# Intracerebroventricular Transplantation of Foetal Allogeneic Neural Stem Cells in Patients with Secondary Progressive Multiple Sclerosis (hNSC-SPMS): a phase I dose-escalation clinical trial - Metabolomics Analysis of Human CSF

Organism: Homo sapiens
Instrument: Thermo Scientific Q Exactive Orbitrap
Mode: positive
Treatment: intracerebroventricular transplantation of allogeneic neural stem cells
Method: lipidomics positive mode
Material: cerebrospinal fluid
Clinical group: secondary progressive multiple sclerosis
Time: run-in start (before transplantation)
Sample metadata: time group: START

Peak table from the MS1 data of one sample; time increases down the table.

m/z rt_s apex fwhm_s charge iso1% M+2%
375.0302 45 1.3e5 5 - - -
230.9806 45 1.2e5 8 - - -
286.0990 45 1.2e5 8 - - -
252.0348 45 1.2e5 8 - - -
210.9905 45 1.1e5 8 - - -
302.0570 45 1.0e5 6 - - -
253.0161 45 1.0e5 8 - - -
419.0650 45 8.8e4 5 - - -
253.9964 45 8.4e4 8 - - -
254.0140 45 8.4e4 9 - - -
192.9793 45 7.9e4 6 - - -
343.0886 45 7.3e4 6 - - -
288.0783 45 7.3e4 5 - - -
441.0597 45 6.8e4 5 - - -
413.0606 45 6.3e4 5 - - -
191.0000 45 4.6e4 6 - - -
209.0287 45 4.3e4 8 - - -
489.0704 45 4.2e4 17 - - -
553.0211 45 4.0e4 34 - - -
291.1935 45 3.9e4 24 - - -
165.0007 45 3.7e4 24 - - -
303.0551 45 3.6e4 6 - - -
208.0396 45 3.2e4 5 - - -
153.1022 45 2.1e4 34 - - -
333.1185 46 2.6e5 6 - - -
249.0573 46 2.2e5 8 - - -
266.0691 46 2.0e5 8 - - -
285.1173 46 1.8e5 8 - - -
284.1206 46 1.7e5 9 - - -
329.1262 46 1.6e5 9 - - -
338.1081 46 1.6e5 6 - - -
230.0005 46 1.6e5 8 - - -
265.0892 46 1.1e5 8 - - -
230.9980 46 1.1e5 6 - - -
359.1187 46 9.0e4 6 - - -
266.0867 46 8.8e4 10 - - -
287.0967 46 8.4e4 6 - - -
208.0314 46 6.8e4 6 - - -
419.0777 46 6.6e4 5 - - -
270.0674 46 6.1e4 6 - - -
441.0471 46 6.0e4 5 - - -
289.0758 46 5.9e4 6 - - -
284.0293 46 5.6e4 8 - - -
179.8768 46 4.8e4 6 - - -
523.0488 46 4.3e4 5 - - -
268.0887 46 4.1e4 5 - - -
271.0652 46 3.5e4 5 - - -
308.1164 46 3.3e4 6 - - -
136.9404 46 3.2e4 5 - - -
143.0357 46 3.2e4 36 - - -
168.1022 46 2.6e4 34 - - -
185.1284 46 2.4e4 37 - - -
762.1785 46 2.2e4 35 - - -
290.9897 46 2.1e4 31 - - -
171.1128 46 2.0e4 34 - - -
206.0774 47 6.8e4 51 - - -
222.0551 47 4.2e4 36 - - -
521.1361 47 3.6e4 41 - - -
595.0097 47 2.6e4 23 - - -
163.0634 47 2.4e4 27 - - -
397.2008 48 1.3e5 6 1 28 -
519.1964 48 1.1e5 6 - - -
183.0615 48 1.1e5 70 - - -
446.2532 48 9.9e4 8 1 32 -
295.1175 48 9.8e4 8 - - -
135.0803 48 7.2e4 8 - - -
488.3000 48 7.1e4 5 - - -
180.9783 48 6.5e4 68 - - -
516.3319 48 6.0e4 6 - - -
529.2911 48 5.2e4 10 - - -
490.2797 48 4.9e4 6 - - -
486.9956 48 4.7e4 35 - - -
204.0901 48 4.2e4 59 - - -
203.0932 48 3.0e4 31 - - -
705.2111 48 3.0e4 39 - - -
183.0979 48 2.9e4 39 - - -
427.9907 48 2.6e4 26 - - -
612.1642 48 2.3e4 27 - - -
148.1331 48 1.8e4 22 - - -
455.2532 50 5.7e4 5 - - -
187.1440 50 2.5e4 36 - - -
142.0349 51 1.9e5 75 - - -
243.1189 51 2.7e4 37 - - -
569.1921 51 2.5e4 35 - - -
185.0591 51 2.2e4 19 - - -
187.0828 51 1.8e4 20 - - -
431.0038 52 5.1e4 35 - - -
471.0184 52 5.1e4 42 - - -
350.0016 52 2.6e4 26 - - -
182.0317 52 2.6e4 22 - - -
435.2136 52 2.4e4 5 - - -
206.9889 52 2.3e4 34 - - -
211.1440 52 2.2e4 34 - - -
280.9541 52 2.2e4 22 - - -
197.1284 52 1.9e4 12 - - -
154.1200 52 1.8e4 18 - - -
513.0066 53 3.7e4 34 - - -
169.1335 53 1.8e4 20 - - -
130.1591 53 1.7e4 18 - - -
570.1891 53 1.7e4 12 - - -
